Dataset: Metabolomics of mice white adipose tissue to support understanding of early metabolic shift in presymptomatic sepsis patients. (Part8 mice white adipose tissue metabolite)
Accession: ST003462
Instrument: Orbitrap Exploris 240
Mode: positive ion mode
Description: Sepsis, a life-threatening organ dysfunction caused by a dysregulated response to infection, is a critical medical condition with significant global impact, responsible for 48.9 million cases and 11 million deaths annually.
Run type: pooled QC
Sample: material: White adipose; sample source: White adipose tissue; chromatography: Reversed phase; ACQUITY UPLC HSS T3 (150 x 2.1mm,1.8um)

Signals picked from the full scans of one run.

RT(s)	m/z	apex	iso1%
6	88.968	1.8e5	-
6	164.984	1.3e5	-
6	118.979	1.1e5	-
6	159.982	8.4e4	-
7	485.811	7.9e4	-
8	104.963	3.0e5	-
11	97.966	8.7e4	-
12	81.954	1.9e5	-
13	79.956	4.2e5	-
13	96.982	2.1e5	-
13	98.980	9.4e4	-
13	403.860	8.9e4	-
14	173.029	2.5e5	-
14	157.018	8.3e4	-
14	158.017	8.0e4	-
17	159.013	7.8e5	-
18	431.819	4.9e5	20
18	417.840	1.5e5	-
19	118.086	8.7e5	-
19	258.901	9.9e4	-
19	430.823	7.8e4	-
21	429.824	1.2e5	-
22	132.958	7.9e5	-
23	400.800	2.0e5	21
23	418.811	1.1e5	20
26	132.958	6.5e5	-
28	118.086	8.6e5	-
32	89.964	6.1e5	-
33	460.830	8.2e4	-
34	132.958	4.7e5	-
34	480.836	1.2e5	-
36	462.825	3.2e5	18
36	114.066	7.6e4	-
39	118.086	9.0e5	-
39	115.963	9.9e4	-
41	118.086	8.6e5	-
41	135.969	3.9e5	-
43	90.971	1.1e5	-
47	484.828	1.2e5	-
49	463.808	7.6e4	-
52	89.964	7.0e5	-
52	264.873	2.8e5	-
52	263.889	2.4e5	-
52	176.972	1.8e5	-
52	118.086	7.6e5	-
52	282.883	1.1e5	-
55	112.112	4.3e5	7
55	172.992	2.0e5	-
55	118.966	1.9e5	-
55	301.152	1.0e5	-
55	281.899	8.2e4	-
55	71.073	7.1e4	-
55	293.119	8.8e5	10
55	118.086	8.2e5	-
55	204.220	5.5e5	11
55	73.969	3.5e5	-
55	449.078	2.6e5	17
55	259.143	2.3e5	-
55	297.115	2.1e5	-
55	217.239	2.0e5	-
55	256.134	1.9e5	-
55	302.140	1.6e5	-
55	85.089	1.6e5	-
55	329.096	1.1e5	-
55	453.075	1.1e5	-
55	301.113	9.4e4	-
55	121.954	7.9e4	-
55	261.138	7.8e4	-
55	299.112	7.5e4	-
55	264.137	7.3e4	-
55	309.141	7.1e4	-
56	132.958	3.0e5	-
56	84.044	2.8e5	-
56	119.959	1.8e5	-
57	74.096	2.5e5	-
57	162.956	1.5e5	-
58	208.087	5.1e5	8
58	75.092	3.3e5	-
58	147.163	2.2e5	-
58	246.090	1.4e5	-
59	118.086	8.4e5	-
59	160.181	8.8e4	-
59	248.090	3.3e5	8
61	116.986	4.4e5	-
61	101.008	4.1e5	13
61	214.918	3.2e5	-
61	346.908	1.3e5	-
61	114.988	1.2e5	-
61	120.020	9.0e4	-
61	232.923	8.2e4	26
61	147.014	7.8e4	-
61	218.186	7.4e4	-
61	102.970	6.9e5	-
61	148.976	6.3e5	-
61	89.107	5.9e5	4
61	216.951	5.4e5	14
61	248.900	5.3e5	-
61	232.928	5.2e5	-
61	86.993	4.7e5	13
61	105.003	4.0e5	10
61	234.961	2.9e5	-
61	132.998	2.7e5	15
61	230.890	1.9e5	-
61	73.084	1.8e5	-
61	250.939	1.6e5	-
61	218.984	1.3e5	-
61	68.982	1.2e5	-
61	474.830	1.1e5	-
61	266.911	1.0e5	-
61	88.953	1.0e5	-
61	121.016	1.0e5	-
61	249.949	9.3e4	-
61	490.805	9.1e4	-
61	378.858	8.6e4	-
61	458.856	8.4e4	-
61	125.953	8.2e4	-
61	166.986	8.0e4	-
61	151.009	7.8e4	-
64	133.097	4.9e5	-
64	115.087	1.7e5	-
64	103.123	1.6e5	-
64	627.201	1.1e5	-
64	70.065	9.3e4	-
64	261.037	4.2e5	-
64	158.964	3.9e5	-
65	174.009	5.5e5	-
65	134.069	4.4e5	-
65	298.187	4.0e5	15
65	83.060	3.2e5	-
65	236.907	2.6e5	-
65	176.007	2.5e5	-
65	113.084	2.4e5	-
65	127.039	8.2e4	-
66	142.948	7.3e5	-
66	191.077	6.6e5	-
66	207.051	6.3e5	-
66	283.019	4.3e5	8
66	335.074	3.0e5	-
66	316.879	2.4e5	-
66	156.042	2.3e5	-
66	158.922	2.2e5	-
66	305.001	1.8e5	-
66	298.993	1.6e5	-
66	276.871	1.4e5	-
66	275.208	1.3e5	-
66	357.056	1.2e5	-
66	320.975	1.1e5	-
66	120.966	3.5e5	-
66	84.911	1.8e5	-
66	140.068	1.2e5	-
66	297.035	1.2e5	-
66	225.016	8.5e4	-
66	138.053	7.6e4	-
67	80.948	7.1e5	-
67	142.026	4.8e5	-
67	275.053	3.6e5	-
67	205.155	2.1e5	-
67	253.008	1.3e5	-
67	195.003	9.7e4	-
68	76.039	8.6e5	-
68	130.086	6.6e5	8
68	88.039	6.0e5	-
68	169.986	5.7e5	-
68	161.128	4.7e5	-
68	185.960	3.8e5	-
68	98.984	3.6e5	-
68	412.113	3.2e5	-
68	243.026	3.0e5	-
68	173.021	2.8e5	-
68	155.043	2.8e5	-
68	241.031	1.9e5	-
68	109.028	1.8e5	-
68	84.081	1.4e5	-
68	181.071	1.3e5	-
68	209.132	1.3e5	-
68	223.075	1.3e5	-
68	213.098	1.2e5	-
68	107.930	1.0e5	-
68	97.028	1.0e5	-
68	144.102	8.0e4	-
68	134.045	8.6e5	-
68	308.938	7.8e5	-
68	310.935	4.9e5	-
68	108.011	4.9e5	-
68	163.978	4.0e5	-
68	344.915	3.6e5	-
68	87.055	2.7e5	-
68	116.034	2.4e5	-
68	191.139	2.4e5	-
68	398.033	2.3e5	-
68	157.074	2.0e5	-
68	74.024	1.7e5	-
68	309.166	1.4e5	-
68	331.070	1.4e5	-
68	127.021	1.1e5	-
68	231.026	8.2e4	-
68	114.066	7.7e4	-
69	86.096	7.1e5	-
69	251.037	6.5e5	-
69	222.029	4.8e5	-
